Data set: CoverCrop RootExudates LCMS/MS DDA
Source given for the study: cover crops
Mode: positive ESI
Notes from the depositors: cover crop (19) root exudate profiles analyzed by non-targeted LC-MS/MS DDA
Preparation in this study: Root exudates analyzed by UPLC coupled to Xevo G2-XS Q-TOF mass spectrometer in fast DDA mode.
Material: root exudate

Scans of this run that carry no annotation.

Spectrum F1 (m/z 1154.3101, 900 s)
1154.279	999
1153.267	179
1154.355	177
1153.966	45

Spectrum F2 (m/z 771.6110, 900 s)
771.610	999
691.507	65
644.523	60
659.225	58
676.317	58
327.241	54
195.097	45
566.023	45
650.920	45
703.124	45
415.281	40
515.383	40

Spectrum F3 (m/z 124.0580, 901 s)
83.061	999
107.062	999
66.034	589
77.037	339
80.055	187
108.077	161

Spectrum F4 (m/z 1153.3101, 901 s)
524.661	999
296.113	804
693.565	658
984.032	634
788.192	488
639.039	463
433.079	439
585.042	439
858.361	439

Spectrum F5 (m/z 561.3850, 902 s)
289.097	999
219.059	548
271.157	484
196.103	371
210.999	371
481.922	338
544.299	306
129.011	290

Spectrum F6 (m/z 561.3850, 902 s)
383.220	999
533.986	521
293.133	500
431.294	500
434.973	456
467.868	456
433.124	434
220.827	413
233.906	413
262.027	391
430.234	391

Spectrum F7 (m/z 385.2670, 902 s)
177.093	999
364.387	681
194.087	613
209.114	500
238.282	454
180.071	431

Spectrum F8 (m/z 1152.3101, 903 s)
1152.300	999
596.096	101
604.287	58
371.097	51
377.092	47
897.957	47
379.163	45
982.343	43
371.117	35

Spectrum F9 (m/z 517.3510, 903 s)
517.353	999
146.999	177
161.104	115
343.951	115
477.003	115
434.331	85
463.245	81
483.249	81
179.109	77
432.286	77
459.142	77
175.038	73

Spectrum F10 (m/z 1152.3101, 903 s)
1152.319	999
752.543	162
400.093	146
688.241	105
1130.452	105
323.185	94
447.131	94
563.406	94

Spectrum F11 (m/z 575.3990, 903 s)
575.403	999
555.735	64
175.153	61
195.136	54
393.908	54
363.170	51
237.116	46

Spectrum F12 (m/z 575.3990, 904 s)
430.139	999
231.052	866
194.053	833
210.960	833
275.103	666
529.386	666
549.274	633
517.373	599

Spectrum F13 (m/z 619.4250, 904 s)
234.208	999
555.339	936
575.013	624

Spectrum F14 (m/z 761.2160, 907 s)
281.052	999
761.225	672
282.054	585
283.058	584
505.124	537
357.063	417
283.048	377
429.093	373
504.116	351
432.077	345
356.089	344
430.089	336
432.094	299
343.013	274

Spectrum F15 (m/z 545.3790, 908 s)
545.375	999
446.952	479
457.146	429
311.078	413
191.075	347
133.080	297
277.926	297
349.090	297

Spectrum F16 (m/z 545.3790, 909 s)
193.083	999
444.286	500
412.374	478
512.432	478
341.924	456
212.972	434
291.069	391

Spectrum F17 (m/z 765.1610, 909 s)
231.111	999
599.897	782
443.206	478
435.075	456
508.105	413
738.416	413

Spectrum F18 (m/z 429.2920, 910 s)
261.138	999
88.080	845
132.993	743
197.046	717
372.030	641
103.039	512
316.122	512
147.009	461

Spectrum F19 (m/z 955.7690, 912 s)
955.757	999
932.621	117
896.986	62
206.909	57
882.550	40
937.128	38
652.071	36
115.080	34

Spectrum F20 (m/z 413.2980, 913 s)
396.198	999
395.184	817
265.101	787
261.067	757
337.149	727
273.285	696
181.118	636
245.118	605
285.177	605
213.112	575
216.079	575
330.853	575

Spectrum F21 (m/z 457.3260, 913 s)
409.275	999
191.030	545
287.092	522
165.044	477
372.168	454
373.211	409

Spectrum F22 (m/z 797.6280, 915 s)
797.631	999
291.218	82
409.261	57
353.017	50
370.807	50

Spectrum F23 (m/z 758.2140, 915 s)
281.052	999
429.090	544
504.113	224
282.058	215
221.086	185
503.113	180
355.069	158
341.022	107
342.014	96
341.009	91
147.065	90
415.036	81
295.109	70
342.026	56

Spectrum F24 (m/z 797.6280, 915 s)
797.630	999
461.073	119
541.134	96
778.009	73
351.222	68
245.074	53
770.466	50
543.435	48

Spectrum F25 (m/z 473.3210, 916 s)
268.964	999
405.056	916
423.982	916
95.086	791
349.711	791
348.112	749

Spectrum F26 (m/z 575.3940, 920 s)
351.190	999
458.076	938
297.242	757
375.215	757
396.034	757
404.984	727
281.053	666
515.301	605
431.132	575
226.973	545
491.196	545

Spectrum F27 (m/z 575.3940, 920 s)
399.274	999
260.939	892

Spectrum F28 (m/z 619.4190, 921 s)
407.024	999
209.075	791
295.229	791
531.221	749

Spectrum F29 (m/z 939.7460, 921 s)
898.982	999
707.356	968
810.140	874
648.732	843
447.815	624
567.969	593
893.819	562
901.653	562

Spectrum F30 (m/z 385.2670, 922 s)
323.230	999
93.032	694
266.184	583
269.029	583
293.166	583
237.148	555
159.014	527
